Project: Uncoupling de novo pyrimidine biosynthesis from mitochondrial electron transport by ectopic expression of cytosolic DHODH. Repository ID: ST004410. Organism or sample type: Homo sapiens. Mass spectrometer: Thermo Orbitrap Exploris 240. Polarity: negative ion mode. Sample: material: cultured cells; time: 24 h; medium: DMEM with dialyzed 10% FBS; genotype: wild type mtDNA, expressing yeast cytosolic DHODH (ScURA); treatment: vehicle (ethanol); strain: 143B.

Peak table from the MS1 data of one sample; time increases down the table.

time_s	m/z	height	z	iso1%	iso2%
871	255.237	4.3e5	-	-	-
871	124.972	4.1e5	-	-	-
871	760.093	4.0e5	-	-	-
871	579.823	2.8e5	-	-	-
871	559.800	2.6e5	-	-	-
872	508.836	1.3e6	-	-	-
872	373.867	1.1e6	-	-	-
872	226.863	1.0e6	-	-	-
872	354.892	9.7e5	-	-	-
872	228.924	9.2e5	-	-	-
872	878.209	8.2e5	-	-	-
872	648.118	7.6e5	-	-	-
872	205.966	7.0e5	-	-	-
872	792.742	6.8e5	-	-	-
872	692.782	6.0e5	-	-	-
872	719.429	5.5e5	-	-	-
872	73.976	5.4e5	-	-	-
872	323.905	4.4e5	-	-	-
872	788.089	4.0e5	-	-	-
872	100.217	3.4e5	-	-	-
872	85.750	3.1e5	-	-	-
872	73.726	2.9e5	-	-	-
872	311.930	2.9e5	-	-	-
872	696.773	1.4e6	-	-	-
872	813.734	1.2e6	-	-	-
872	643.797	1.2e6	-	-	-
872	683.774	1.0e6	-	-	-
872	754.417	8.7e5	-	-	-
872	454.351	8.2e5	2	65	-
872	739.427	7.6e5	-	-	-
872	602.307	6.6e5	-	-	-
872	803.402	5.1e5	-	-	-
872	352.862	3.3e5	-	-	-
872	204.971	2.9e5	-	-	-
873	655.289	9.0e5	-	-	-
873	60.759	8.2e5	-	-	-
873	621.815	7.0e5	-	-	-
873	780.761	6.8e5	-	-	-
873	769.770	6.3e5	-	-	-
873	62.202	6.0e5	-	-	-
873	684.108	5.7e5	-	-	-
873	547.326	5.3e5	-	-	-
873	816.083	5.0e5	-	-	-
873	724.774	4.9e5	-	-	-
873	833.743	3.9e5	-	-	-
873	416.899	2.9e5	-	-	-
874	295.405	1.5e6	-	-	-
874	393.863	1.5e6	-	-	-
874	749.761	1.4e6	-	-	-
874	590.815	1.3e6	-	-	-
874	760.752	1.2e6	-	-	-
874	897.703	1.2e6	-	-	-
874	696.780	1.1e6	-	-	-
874	340.881	1.1e6	-	-	-
874	183.984	1.1e6	-	-	-
874	580.312	1.0e6	2	76	-
874	145.984	1.0e6	-	-	-
874	860.047	1.0e6	3	78	-
874	792.241	9.7e5	-	-	-
874	378.885	9.7e5	-	-	-
874	536.813	9.7e5	-	-	-
874	270.929	8.7e5	-	-	-
874	91.637	6.8e5	-	-	-
874	719.095	6.2e5	-	-	-
874	86.975	6.1e5	-	-	-
874	605.792	5.9e5	-	-	-
874	855.725	5.9e5	-	-	-
874	76.198	5.1e5	-	-	-
874	83.725	5.0e5	-	-	-
874	732.427	4.9e5	3	159	-
874	663.805	4.9e5	-	-	-
874	711.434	4.7e5	-	-	-
874	797.724	4.5e5	-	-	-
874	356.903	4.4e5	-	-	-
874	811.735	4.3e5	-	-	-
874	82.975	4.0e5	-	-	-
874	208.954	4.0e5	-	-	-
874	64.424	3.7e5	-	-	-
874	850.706	3.5e5	-	-	-
874	165.973	2.9e5	-	-	-
875	772.745	9.7e5	-	-	-
875	739.759	9.7e5	-	-	-
875	817.398	8.5e5	-	-	-
875	188.937	8.2e5	-	-	-
875	845.223	7.8e5	2	84	-
875	746.755	7.4e5	-	-	-
875	789.738	6.5e5	-	-	-
875	803.069	5.8e5	-	-	-
875	79.863	5.6e5	-	-	-
875	190.944	5.6e5	-	-	-
875	70.311	5.2e5	-	-	-
875	82.085	3.8e5	-	-	-
875	82.975	3.6e5	-	-	-
875	256.927	2.9e5	-	-	-
876	873.378	1.1e6	-	-	-
876	864.718	9.7e5	-	-	-
876	585.796	9.7e5	-	-	-
876	100.002	9.1e5	-	-	-
876	711.756	8.2e5	-	-	-
876	527.330	7.2e5	-	-	-
876	60.986	5.8e5	-	-	-
876	369.385	5.8e5	-	-	-
876	207.953	5.7e5	-	-	-
876	324.885	5.5e5	-	-	-
876	627.787	5.0e5	-	-	-
877	226.864	9.1e5	-	-	-
877	704.107	7.7e5	-	-	-
877	499.828	6.6e5	-	-	-
877	420.863	6.4e5	-	-	-
877	705.771	6.4e5	-	-	-
877	838.391	6.3e5	-	-	-
877	697.105	3.3e5	-	-	-
877	181.010	3.0e5	-	-	-
878	825.393	5.9e5	-	-	-
879	749.413	4.9e5	-	-	-
879	768.080	4.6e5	-	-	-
880	726.748	1.1e6	-	-	-
880	298.906	5.8e5	-	-	-
880	779.730	5.6e5	-	-	-
880	342.895	5.5e5	-	-	-
880	162.965	5.3e5	-	-	-
880	642.778	4.5e5	-	-	-
880	162.956	4.3e5	-	-	-
880	688.764	4.2e5	-	-	-
880	166.960	2.3e5	-	-	-
881	693.762	9.4e5	-	-	-
881	799.726	6.8e5	-	-	-
881	124.002	2.6e5	-	-	-
882	258.913	1.5e6	-	-	-
882	620.783	1.3e6	-	-	-
882	587.797	8.9e5	-	-	-
882	640.779	7.7e5	-	-	-
882	409.356	4.2e5	-	-	-
882	297.244	4.1e5	-	-	-
882	662.775	4.1e5	-	-	-
882	356.374	3.5e5	2	68	-
882	101.989	3.4e5	-	-	-
883	567.801	8.7e5	-	-	-
883	461.837	8.7e5	-	-	-
883	746.744	7.5e5	-	-	-
883	681.753	6.7e5	-	-	-
884	95.986	1.3e6	-	-	-
884	840.699	1.2e6	-	-	-
884	342.882	6.7e5	-	-	-
884	701.749	4.8e5	-	-	-
884	668.763	3.8e5	-	-	-
884	302.891	3.7e5	-	-	-
884	376.370	3.4e5	-	-	-
884	496.826	2.9e5	-	-	-
885	734.735	8.0e5	-	-	-
885	500.824	7.2e5	-	-	-
885	328.888	5.7e5	-	-	-
885	469.824	5.0e5	-	-	-
885	648.767	3.7e5	-	-	-
885	603.771	3.0e5	-	-	-
886	363.859	1.1e6	1	30	-
886	383.855	8.8e5	-	-	-
886	578.773	7.9e5	-	-	-
886	856.673	5.1e5	-	-	-
886	595.784	4.0e5	-	-	-
886	689.739	3.7e5	-	-	-
886	656.753	3.2e5	-	-	-
886	583.775	3.0e5	-	-	-
886	446.823	2.6e5	-	-	-
886	684.737	2.1e5	-	-	-
886	162.982	1.7e5	-	-	-
887	284.898	1.4e6	-	-	-
887	538.780	1.4e6	-	-	-
887	424.828	1.1e6	-	-	-
887	644.744	9.2e5	-	-	-
887	222.924	4.7e5	-	-	-
887	750.709	4.0e5	-	-	-
887	611.758	3.4e5	-	-	-
887	340.858	2.3e5	-	-	-
887	591.762	2.0e5	-	-	-
887	622.762	2.0e5	-	-	-
887	664.740	1.9e5	-	-	-
887	709.735	1.8e5	-	-	-
887	94.990	1.2e5	-	-	-
887	180.932	6.2e5	-	-	-
887	391.842	5.5e5	-	-	-
887	516.798	5.4e5	-	-	-
887	371.846	5.3e5	1	34	-
887	594.747	5.0e5	-	-	-
887	660.718	4.1e5	-	-	-
887	872.647	4.0e5	-	-	-
887	766.683	3.8e5	-	-	-
887	474.806	3.5e5	-	-	-
887	725.709	1.2e5	-	-	-
888	488.782	1.1e6	-	-	-
888	554.754	8.9e5	-	-	-
888	140.940	5.0e5	-	-	-
888	344.861	3.8e5	-	-	-
888	485.798	3.6e5	-	-	-
888	288.896	3.5e5	-	-	-
888	782.657	3.2e5	-	-	-
888	493.785	3.1e5	-	-	-
888	158.950	2.0e5	-	-	-
888	599.749	1.7e5	-	-	-
889	676.692	4.4e5	-	-	-
